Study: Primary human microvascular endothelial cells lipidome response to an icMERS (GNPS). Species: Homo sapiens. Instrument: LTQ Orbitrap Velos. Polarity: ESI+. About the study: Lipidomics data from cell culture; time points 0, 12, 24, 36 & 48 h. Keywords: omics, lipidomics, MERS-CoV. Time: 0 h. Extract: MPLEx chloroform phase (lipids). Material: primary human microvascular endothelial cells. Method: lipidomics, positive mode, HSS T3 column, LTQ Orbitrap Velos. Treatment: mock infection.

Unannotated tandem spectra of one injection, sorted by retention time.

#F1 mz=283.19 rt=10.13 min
mass|Height
123.1607|0.051
137.1643|0.047
151.1019|0.049
157.0869|0.083
181.1729|0.058
191.1477|0.057
195.0935|0.141
205.1176|0.128
209.1747|0.094
219.2004|0.040
223.2498|0.113
227.1271|0.056
233.1474|0.276
237.2012|0.242
247.1986|0.264
251.1562|0.187
265.1763|1.000

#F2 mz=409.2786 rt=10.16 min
mass|Height
293.3249|0.041
321.3364|0.045
335.3805|0.055
363.3192|0.118
373.2884|0.066
374.4138|0.055
391.2703|1.000
392.3120|0.798

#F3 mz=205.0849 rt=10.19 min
mass|Height
95.0958|0.092
109.1412|0.172
121.1302|0.188
135.0684|0.555
149.0512|1.000
161.1605|0.056
163.1911|0.245
177.1995|0.146
187.1974|0.222
203.1569|0.058

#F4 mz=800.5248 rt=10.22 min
mass|Height
199.1490|0.049
217.2070|0.049
255.2360|0.105
256.2950|0.074
307.2371|0.072
392.1460|0.058
409.3353|0.115
545.5435|0.051
615.6810|0.289
635.5160|0.071
644.5909|0.050
650.3750|0.056
672.4612|0.054
673.3611|0.081
703.5593|0.073
713.6667|0.098
731.5734|0.059
738.5950|0.088
740.6896|0.056
747.9368|0.109
765.0479|0.102
765.7101|0.566
769.7444|0.196
770.6080|0.159
771.3024|0.083
782.9917|0.951
783.6644|1.000
791.7690|0.885

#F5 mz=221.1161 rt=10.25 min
mass|Height
137.0591|0.054
147.0799|0.019
151.0747|0.023
151.1110|0.014
161.0956|0.013
165.0539|0.251
165.0906|0.019
175.1112|0.025
179.1059|0.126
193.1215|0.118
203.1059|0.013
203.1422|0.017
221.1164|1.000

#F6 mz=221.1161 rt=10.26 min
mass|Height
165.0810|1.000
179.1084|0.053
193.1115|0.112
203.1641|0.288

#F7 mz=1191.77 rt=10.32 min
mass|Height
291.3301|0.206
323.2802|0.234
438.3605|0.266
587.3243|0.330
614.6659|0.255
651.5879|0.244
658.3751|0.277
664.3756|0.402
778.8810|0.263
813.4197|0.297
825.3238|0.271
856.6169|0.340
863.6671|0.702
900.7047|0.303
917.2528|0.280
947.7005|0.243
1034.4889|0.291
1038.7980|0.241
1099.6182|0.306
1104.9373|0.267
1119.4991|0.312
1126.8008|0.273
1131.7148|0.328
1147.7950|0.696
1149.4629|0.723
1156.6117|1.000
1173.7336|0.462
1174.7174|0.395

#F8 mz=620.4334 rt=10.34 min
mass|Height
121.0642|0.215
131.0698|0.064
133.0853|1.000
147.0798|0.134
149.0956|0.048
165.0904|0.336
177.1113|0.280
191.1059|0.080
209.1163|0.140
221.1374|0.040
233.1890|0.511
259.2043|0.066
277.2151|0.930
321.2413|0.102
491.2833|0.059
603.4094|0.055

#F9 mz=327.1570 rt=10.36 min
mass|Height
149.0592|0.045
177.0540|0.078
205.0851|1.000
309.1472|0.508

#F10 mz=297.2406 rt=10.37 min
mass|Height
95.0848|0.092
99.0910|0.145
109.1006|0.317
111.0798|0.042
111.1161|0.049
121.1005|0.064
123.1163|0.148
135.1163|0.061
137.0955|0.105
137.1321|0.078
139.1112|0.088
140.1428|0.144
149.1318|0.205
151.1112|0.041
151.1473|0.085
155.1061|0.054
163.1476|0.045
165.1631|0.049
175.0745|0.108
203.1787|0.100
221.1889|0.057
233.2254|0.145
243.2097|0.097
251.2359|0.113
261.2203|0.182
279.2305|1.000
297.2380|0.097

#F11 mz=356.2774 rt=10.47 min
mass|Height
227.1045|1.000
234.1137|0.060
300.2629|0.047
311.2370|0.040
320.3145|0.073
338.3801|0.249
339.2430|0.682

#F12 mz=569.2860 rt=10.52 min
mass|Height
135.0432|0.314
173.0665|0.050
265.0951|0.180
283.1046|0.070
285.1270|0.577
325.1652|0.578
327.2115|0.276
457.2537|0.067
486.4155|0.042
497.1678|0.107
551.3967|0.090
552.3903|0.078
560.2578|1.000
560.9558|0.283

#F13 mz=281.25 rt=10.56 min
mass|Height
109.1506|0.048
123.1178|0.123
137.1133|0.055
149.1437|0.051
151.1662|0.052
163.1496|0.040
169.1825|0.041
179.1968|0.047
205.1602|0.077
206.1258|0.047
207.1572|0.130
221.2564|0.064
223.2019|0.119
225.1859|0.069
235.1397|0.087
245.2397|0.343
263.2455|1.000

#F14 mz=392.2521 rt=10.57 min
mass|Height
207.1122|0.055
308.1956|1.000
374.2423|0.408
392.2528|0.200

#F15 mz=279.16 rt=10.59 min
mass|Height
149.0086|0.203
205.0639|1.000
243.2602|0.042
261.2024|0.244

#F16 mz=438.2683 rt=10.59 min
mass|Height
199.1677|0.073
227.1998|0.805
235.1197|0.074
291.1923|0.357
303.0192|0.045
308.1952|0.317
309.1992|0.626
319.1746|0.072
337.1854|0.148
356.9084|0.051
375.2466|0.738
386.3173|0.051
392.2499|0.059
393.2560|1.000
431.8572|0.045

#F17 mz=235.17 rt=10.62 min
mass|Height
69.0511|0.105
83.1080|0.194
97.1332|0.379
109.1497|0.057
111.0997|0.139
113.0720|0.146
123.1454|0.076
135.0847|0.238
137.0972|0.160
139.1559|0.046
149.1400|0.105
151.0851|0.455
161.1288|0.159
163.1554|0.048
165.0755|0.877
167.1000|0.078
175.2063|0.165
177.1959|0.060
179.0753|0.477
191.1350|0.044
193.1346|0.253
199.2059|0.063
207.1276|0.238
217.1512|1.000

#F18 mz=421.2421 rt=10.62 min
mass|Height
235.1178|0.057
236.1260|0.046
291.1931|0.501
375.2501|0.218
376.2582|1.000

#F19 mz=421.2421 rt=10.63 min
mass|Height
319.1714|1.000
337.1630|0.179
375.2708|0.074
376.2722|0.183

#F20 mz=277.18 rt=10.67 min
mass|Height
149.0591|0.058
155.1062|0.092
165.0538|0.062
165.0905|0.058
193.1217|0.027
221.1164|0.577
233.1891|0.057
259.1682|0.072
259.2047|0.026
277.1786|1.000

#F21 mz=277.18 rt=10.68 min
mass|Height
147.1389|0.040
149.0775|0.105
151.1909|0.046
155.1010|0.246
161.1803|0.042
165.1649|0.162
193.1843|0.063
203.1957|0.045
219.1565|0.123
221.1163|1.000
231.2153|0.074
233.2214|0.125
249.2029|0.070
259.1844|0.466

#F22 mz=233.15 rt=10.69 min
mass|Height
107.1058|0.084
111.1395|0.099
113.1270|0.040
121.1639|0.101
135.0838|0.674
149.1261|0.604
151.1323|0.042
163.1783|1.000
173.1362|0.063
177.1313|0.657
187.1579|0.143
189.1656|0.150
191.1382|0.419
205.2283|0.435
215.1638|0.992

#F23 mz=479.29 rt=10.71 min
mass|Height
227.1692|0.057
367.3372|0.062
392.2580|1.000
419.3852|0.044
460.4056|0.044
461.3577|0.186
462.3305|0.063

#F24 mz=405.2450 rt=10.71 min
mass|Height
169.1329|0.073
170.1408|0.266
291.1931|0.286
303.1801|1.000
321.1909|0.111
375.2499|0.645

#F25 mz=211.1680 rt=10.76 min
mass|Height
95.0486|0.011
95.0849|0.111
97.1005|0.052
109.0641|0.034
109.1006|0.160
111.1162|0.016
113.0591|0.019
123.0799|0.104
123.1163|0.079
127.0748|0.128
129.0905|0.008
137.0955|0.049
137.1320|0.009
141.0905|0.091
151.1113|0.019
151.1475|0.009
155.1061|0.033
165.1631|0.183
193.1578|0.023
211.1685|1.000

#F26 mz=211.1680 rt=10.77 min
mass|Height
83.1042|0.105
97.1293|0.124
109.0838|0.224
123.0814|0.172
127.0528|0.169
137.1478|0.081
141.0765|0.158
151.1860|0.046
155.0632|0.106
165.1532|1.000
175.2148|0.046
193.1479|0.194

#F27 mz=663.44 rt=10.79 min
mass|Height
551.4537|0.042
603.4293|0.662
607.3997|0.268
646.4016|1.000

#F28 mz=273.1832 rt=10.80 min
mass|Height
135.1060|0.049
149.0815|0.131
151.1864|0.068
189.0980|0.086
201.2475|0.046
203.1440|0.102
213.1965|0.048
215.2235|0.069
217.2024|0.261
231.1257|0.075
245.2924|0.103
255.1851|1.000
256.2512|0.102

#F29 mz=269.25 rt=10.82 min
mass|Height
95.1235|0.058
99.0972|0.047
109.1071|0.308
123.1119|0.331
127.1083|0.358
137.0909|0.216
149.1961|0.087
151.1346|0.061
163.1424|0.120
165.1933|0.049
177.1919|0.102
191.1399|0.137
193.2182|0.055
207.2168|0.046
209.1644|0.043
213.0583|0.061
223.1762|0.090
225.2444|0.081
233.1850|1.000
251.1863|0.697

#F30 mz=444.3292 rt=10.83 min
mass|Height
121.0642|0.323
133.0854|0.534
147.0799|0.065
165.0904|0.502
177.1114|0.100
209.1164|0.243
227.1267|0.075
233.1890|0.162
271.1528|0.061
277.2151|0.306
315.1789|1.000
427.3040|0.102
